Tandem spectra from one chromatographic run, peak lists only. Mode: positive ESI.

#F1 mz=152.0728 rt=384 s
Vs [>70%]:
110.0619 152.0727
M [10-30%]:
88.0060 97.0114 111.0221
W [<10%]:
65.0403 92.0513 100.0160 111.0457 115.9659 133.9765 134.0620

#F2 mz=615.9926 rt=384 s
Vs [>70%]:
273.0945 615.9918
S [30-70%]:
72.0825 400.0006
M [10-30%]:
272.0869 526.9070
W [<10%]:
58.0668 180.1044 245.0993 255.0839 328.1360 343.1609 398.9938 470.0656

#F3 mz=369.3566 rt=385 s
Vs [>70%]:
369.3564
M [10-30%]:
81.0717 95.0873 109.1031 135.1188 147.1188 161.1347
W [<10%]:
67.0559 83.0872 93.0716 105.0717 107.0874 119.0875 121.1030

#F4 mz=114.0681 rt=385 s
Vs [>70%]:
114.0680
M [10-30%]:
68.0512 86.0731
W [<10%]:
69.0714 70.0668 72.0458 72.0824 72.9389 79.0559 86.0618 90.9494 91.0028 96.0464 104.0835

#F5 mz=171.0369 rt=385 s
Vs [>70%]:
97.0094 148.0205
S [30-70%]:
72.0461 89.0727 120.0255 130.0097
M [10-30%]:
55.0558 78.9988 83.0873 148.9791
W [<10%]:
96.9520 130.9684 143.0415 171.0369

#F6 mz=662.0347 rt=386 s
Vs [>70%]:
662.0348
S [30-70%]:
58.0668
M [10-30%]:
72.0825 86.0982 100.1139
W [<10%]:
57.0350 73.0903 96.9478 96.9541 372.8254 468.3434

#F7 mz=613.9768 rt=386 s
Vs [>70%]:
613.9766
S [30-70%]:
72.0825 180.1043
M [10-30%]:
58.0667 326.1217 341.1458
W [<10%]:
138.0933 181.1078 271.0784 298.0901 305.1904 312.1066 439.0135 468.0525

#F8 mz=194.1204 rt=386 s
Vs [>70%]:
194.1202
S [30-70%]:
135.0459
M [10-30%]:
58.0667
W [<10%]:
82.9350 107.0509 109.9605 135.1187 138.0680 141.9724 148.0768 149.0616 170.9750 176.0730

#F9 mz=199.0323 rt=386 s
Vs [>70%]:
125.0044
S [30-70%]:
106.9938 158.0050 176.0158
M [10-30%]:
74.0981 97.0094
W [<10%]:
55.9361 78.9988 100.0776 128.9526 130.0100 146.9633 148.0204 158.9635

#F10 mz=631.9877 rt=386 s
Vs [>70%]:
631.9871
S [30-70%]:
72.0825 372.8266
W [<10%]:
58.0668 171.0828 217.9253 232.9119 398.8426 560.9136

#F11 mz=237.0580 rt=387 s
Vs [>70%]:
237.0578
S [30-70%]:
181.0672 209.0625
W [<10%]:
69.0716 81.0715 95.0874 109.1029 135.0822 152.0643 153.0715 185.0621 192.0678 195.1040 213.9258

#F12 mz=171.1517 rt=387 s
Vs [>70%]:
97.0094 148.0205 171.1515
S [30-70%]:
72.0461 89.0727 120.0254 130.0098 148.9790
M [10-30%]:
78.9988 83.0873 130.9683
W [<10%]:
55.0557 89.9417 125.9630

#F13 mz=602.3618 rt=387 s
Vs [>70%]:
355.2677
S [30-70%]:
373.2785
M [10-30%]:
145.1031 391.2890 549.3133 567.3240 585.3347 602.3614
W [<10%]:
81.0717 107.0874 119.0875 159.1189 213.1665 531.3012

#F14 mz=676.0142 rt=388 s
Vs [>70%]:
58.0668 676.0140
M [10-30%]:
72.0825 86.0982 100.1139
W [<10%]:
73.0903 372.8264 398.8428

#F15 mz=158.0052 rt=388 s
Vs [>70%]:
125.0044
S [30-70%]:
97.0094
M [10-30%]:
78.9987 106.9938 148.0205
W [<10%]:
55.9359 112.0775 112.1140 120.0255 130.0098 130.0669

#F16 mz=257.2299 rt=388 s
Vs [>70%]:
257.2298
S [30-70%]:
133.0304 165.0722 185.0787 229.0691 239.0535
M [10-30%]:
95.0874 109.1031 123.0260 147.1188 161.1348 183.0630 213.0740
W [<10%]:
175.1506

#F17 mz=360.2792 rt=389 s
Vs [>70%]:
85.0302 360.2790
M [10-30%]:
60.0825
W [<10%]:
55.0558 57.0351 83.0873 144.1038 145.0519 163.1505

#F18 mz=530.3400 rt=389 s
Vs [>70%]:
257.2298
M [10-30%]:
147.1186 165.0931 433.2649 495.2292
W [<10%]:
95.0874 109.1027 121.1029 141.0202 161.1344 203.1094 283.2462 319.1936 477.2203

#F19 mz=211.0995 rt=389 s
Vs [>70%]:
151.0775 165.0933 193.0887
M [10-30%]:
105.0717
W [<10%]:
79.0560 91.0560 103.0561 120.0588 121.0667 135.0824 150.0697 211.0997

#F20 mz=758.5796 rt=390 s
Vs [>70%]:
184.0759
S [30-70%]:
86.0982 758.5786
M [10-30%]:
125.0017
W [<10%]:
60.0824 71.0746 98.9860 104.1089

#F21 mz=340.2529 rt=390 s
Vs [>70%]:
85.0302 340.2523
M [10-30%]:
60.0824 81.0717 299.0746 317.0854
W [<10%]:
67.0557 95.0874 135.1186 144.1038 151.0771 165.0934 193.0883 266.0399

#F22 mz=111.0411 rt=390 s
Vs [>70%]:
88.0060 97.0113
M [10-30%]:
83.0621 87.0059
W [<10%]:
68.0510 78.0006 79.0008 82.0542 89.0036 96.0111 99.0156 100.0132 106.0168

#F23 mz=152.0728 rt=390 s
Vs [>70%]:
110.0620 152.0726
M [10-30%]:
88.0060 97.0114 111.0222
W [<10%]:
79.0004 92.0512 111.0461 115.9659 133.9764 134.0620 138.9819

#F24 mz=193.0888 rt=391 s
Vs [>70%]:
151.0775 165.0933
S [30-70%]:
193.0886
M [10-30%]:
105.0717
W [<10%]:
79.0560 91.0561 103.0559 107.9617 120.0588 121.0666 135.0824 147.1188 150.0697

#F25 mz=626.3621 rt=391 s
Vs [>70%]:
450.3273
S [30-70%]:
76.0410 339.2728 414.3053 432.3163 608.3512 626.3640
M [10-30%]:
81.0716 107.0874 135.1187 147.1188 215.1825 321.2616 590.3411

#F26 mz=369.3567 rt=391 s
Vs [>70%]:
369.3562
M [10-30%]:
81.0717 95.0873 109.1030 135.1186 147.1188 161.1347
W [<10%]:
67.0559 69.0716 105.0717 107.0873 119.0875 133.1032 149.1345

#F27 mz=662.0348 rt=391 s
Vs [>70%]:
58.0668 662.0344
M [10-30%]:
72.0825 86.0982 100.1139
W [<10%]:
73.0903 372.8265 398.8453

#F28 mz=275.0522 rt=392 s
Vs [>70%]:
144.0464
M [10-30%]:
132.0133 275.0521
W [<10%]:
86.0076

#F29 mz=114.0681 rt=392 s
Vs [>70%]:
114.0681
M [10-30%]:
68.0512 86.0731
W [<10%]:
58.0666 69.0270 69.0354 69.0714 72.0461 72.0824 72.9388 86.0618 90.9494 91.0028 104.0838

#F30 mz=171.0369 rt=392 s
Vs [>70%]:
97.0094 148.0205
S [30-70%]:
72.0461 89.0727 120.0255 130.0098
M [10-30%]:
55.0558 78.9988 83.0873 148.9789
W [<10%]:
84.0460 107.9523 130.9684 171.0370

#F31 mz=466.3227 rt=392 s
Vs [>70%]:
412.2896 430.3006
S [30-70%]:
76.0410 337.2570 448.3113 466.3221
M [10-30%]:
157.1034 158.0834 159.1189 199.1508 209.1353 213.1664 227.1461 319.2461

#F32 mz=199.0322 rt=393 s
Vs [>70%]:
125.0044
S [30-70%]:
106.9938 158.0050 176.0157
M [10-30%]:
74.0981 97.0094
W [<10%]:
55.9360 78.9987 100.0776 128.9526 130.0098 146.9632 148.0204 158.9636

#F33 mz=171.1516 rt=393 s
Vs [>70%]:
97.0094 148.0204 171.1514
S [30-70%]:
72.0461 89.0727 120.0254 130.0098 148.9790
M [10-30%]:
55.0558 78.9987 83.0873 130.9684
W [<10%]:
89.9417 125.9631

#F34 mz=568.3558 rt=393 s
Vs [>70%]:
356.2996 392.3207 550.3429 568.3554
S [30-70%]:
321.2613 339.2726 374.3099
M [10-30%]:
100.0774 107.0873 135.1188 147.1189 161.1346 215.1832 532.3335

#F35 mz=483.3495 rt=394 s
Vs [>70%]:
466.3223
M [10-30%]:
76.0410 209.1356 319.2459 337.2572 412.2899 448.3114
W [<10%]:
158.0835 159.1188 199.1508 213.1671 225.1665 227.1459 430.2999

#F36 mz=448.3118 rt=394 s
Vs [>70%]:
412.2898 430.3007
S [30-70%]:
76.0410 337.2567 448.3113
M [10-30%]:
157.1032 158.0834 159.1191 199.1509 209.1354 213.1665 227.1463 237.1498 319.2466

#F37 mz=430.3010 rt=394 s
Vs [>70%]:
430.3008
S [30-70%]:
412.2896
M [10-30%]:
76.0410 209.1352 319.2460 337.2567
W [<10%]:
81.0717 105.0717 107.0873 157.1034 158.0833 199.1507 213.1663 227.1463

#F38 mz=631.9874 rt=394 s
Vs [>70%]:
631.9869
S [30-70%]:
72.0825 372.8265
W [<10%]:
58.0667 217.9254 398.8417 560.9124

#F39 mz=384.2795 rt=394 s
Vs [>70%]:
85.0302 384.2795
M [10-30%]:
60.0824
W [<10%]:
55.0558 67.0559 69.0715 79.0560 81.0717 93.0717 95.0873 107.0875 121.1028 144.1038 163.1504

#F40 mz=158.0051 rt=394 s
Vs [>70%]:
125.0044
S [30-70%]:
97.0094
M [10-30%]:
78.9987 106.9938 148.0205
W [<10%]:
55.9360 112.0776 112.1138 120.0252 130.0096 130.0671

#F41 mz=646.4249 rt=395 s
Vs [>70%]:
381.3199 399.3310
S [30-70%]:
453.3631 611.3870 629.3973 646.4249
M [10-30%]:
81.0716 107.0874 109.1030 145.1031 159.1189 417.3416 435.3520 593.3755

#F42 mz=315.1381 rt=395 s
Vs [>70%]:
227.1208 315.1378
S [30-70%]:
255.1160 287.1425 297.1268
M [10-30%]:
199.1255 212.0973 253.1368 269.1314
W [<10%]:
134.0618 164.0729 225.1050 240.0913 241.1366

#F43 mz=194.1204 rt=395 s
Vs [>70%]:
194.1201
S [30-70%]:
135.0459
M [10-30%]:
58.0668
W [<10%]:
82.9349 107.0509 109.9601 135.1187 138.0681 141.9723 148.0775 149.0618 152.0814 166.0969 170.9752

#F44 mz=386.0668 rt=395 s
Vs [>70%]:
386.0664
S [30-70%]:
126.0569
M [10-30%]:
110.0619 138.0569 154.0519 156.0677 185.0544
W [<10%]:
53.0401 85.0301 109.0667 121.0539 139.0644 307.0786 322.1032

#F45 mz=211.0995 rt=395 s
Vs [>70%]:
151.0774 165.0932 193.0885
M [10-30%]:
105.0717 211.0985
W [<10%]:
69.0715 81.0716 91.0559 96.9486 135.0823 146.9632 147.1187 150.0699 165.1295

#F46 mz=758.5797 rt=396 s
Vs [>70%]:
184.0758
S [30-70%]:
86.0982 758.5784
M [10-30%]:
125.0017
W [<10%]:
60.0824 71.0746 98.9859 104.1089

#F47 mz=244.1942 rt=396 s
Vs [>70%]:
226.1831
M [10-30%]:
81.0716 83.0873 180.1770
W [<10%]:
55.0558 69.0716 93.0717 95.0873 97.1029 107.0873 121.1031 163.1502 181.1611 198.1880

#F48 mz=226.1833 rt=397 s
Vs [>70%]:
226.1830
S [30-70%]:
180.1770
M [10-30%]:
55.0558 69.0716 81.0716 83.0873 95.0873 97.1030 107.0874 163.1502
W [<10%]:
57.0715 67.0558 93.0717 121.1030

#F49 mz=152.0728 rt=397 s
Vs [>70%]:
110.0619 152.0727
M [10-30%]:
88.0060 97.0113 111.0221
W [<10%]:
79.0007 92.0512 100.0162 111.0457 115.9661 133.9764 134.0617

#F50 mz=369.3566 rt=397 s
Vs [>70%]:
369.3563
M [10-30%]:
67.0558 81.0716 95.0873 105.0716 109.1030 135.1187 147.1188 161.1348
W [<10%]:
69.0716 93.0716 107.0873 119.0873 133.1033

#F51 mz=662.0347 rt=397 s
Vs [>70%]:
58.0667 662.0342
M [10-30%]:
72.0825 86.0982 100.1139
W [<10%]:
73.0903 247.0789

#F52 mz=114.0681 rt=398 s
Vs [>70%]:
114.0681
M [10-30%]:
68.0512 86.0730
W [<10%]:
69.0716 70.0668 72.0461 72.0826 72.9389 79.0559 86.0619 90.9494 91.0027 96.0827 104.0837

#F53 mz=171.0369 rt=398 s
Vs [>70%]:
97.0094 148.0204
S [30-70%]:
72.0461 89.0727 120.0255 130.0098
M [10-30%]:
55.0558 78.9987 83.0873 148.9790
W [<10%]:
102.0148 125.9630 130.9682 171.0364

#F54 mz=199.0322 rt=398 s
Vs [>70%]:
125.0044
S [30-70%]:
106.9938 158.0051 176.0158
M [10-30%]:
74.0981 97.0094
W [<10%]:
55.9360 78.9987 100.0775 128.9525 130.0097 146.9636 148.0204 158.9637

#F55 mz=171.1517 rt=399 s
Vs [>70%]:
97.0094 148.0205 171.1515
S [30-70%]:
72.0461 89.0727 120.0254 130.0098 148.9790
M [10-30%]:
55.0558 78.9987 83.0873 130.9683
W [<10%]:
89.9417 125.9628

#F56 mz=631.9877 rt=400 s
Vs [>70%]:
631.9874
S [30-70%]:
72.0825 372.8270
W [<10%]:
58.0668 69.0714 96.9481 96.9535 184.0767 217.9254 264.2716 293.8094 398.8410 402.3132 420.3243

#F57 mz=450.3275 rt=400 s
Vs [>70%]:
414.3058
S [30-70%]:
432.3169
M [10-30%]:
76.0411 321.2622
W [<10%]:
81.0717 95.0874 107.0874 119.0875 133.1029 145.1032 147.1186 161.1351 339.2729 450.3281

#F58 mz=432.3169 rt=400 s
Vs [>70%]:
414.3055
S [30-70%]:
432.3160
M [10-30%]:
76.0411 107.0874 133.1030 321.2615 339.2730
W [<10%]:
81.0716 93.0716 95.0874 105.0718 121.1029 158.0835 201.1666

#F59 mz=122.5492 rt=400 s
Vs [>70%]:
79.0195 88.0249 95.0510
S [30-70%]:
56.9665 81.0717 105.0718
M [10-30%]:
53.0402 67.0558 80.0512 95.0873 96.0461 100.0261 105.0354 118.0369

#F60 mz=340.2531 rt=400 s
Vs [>70%]:
85.0302 340.2527
M [10-30%]:
60.0824
W [<10%]:
57.0352 67.0560 81.0716 95.0873 137.1345 144.1041 161.1345

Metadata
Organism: Homo sapiens
Study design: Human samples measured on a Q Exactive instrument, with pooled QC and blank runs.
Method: Q Exactive
Study: data grenoble-08-06-2020-blabla
Accession: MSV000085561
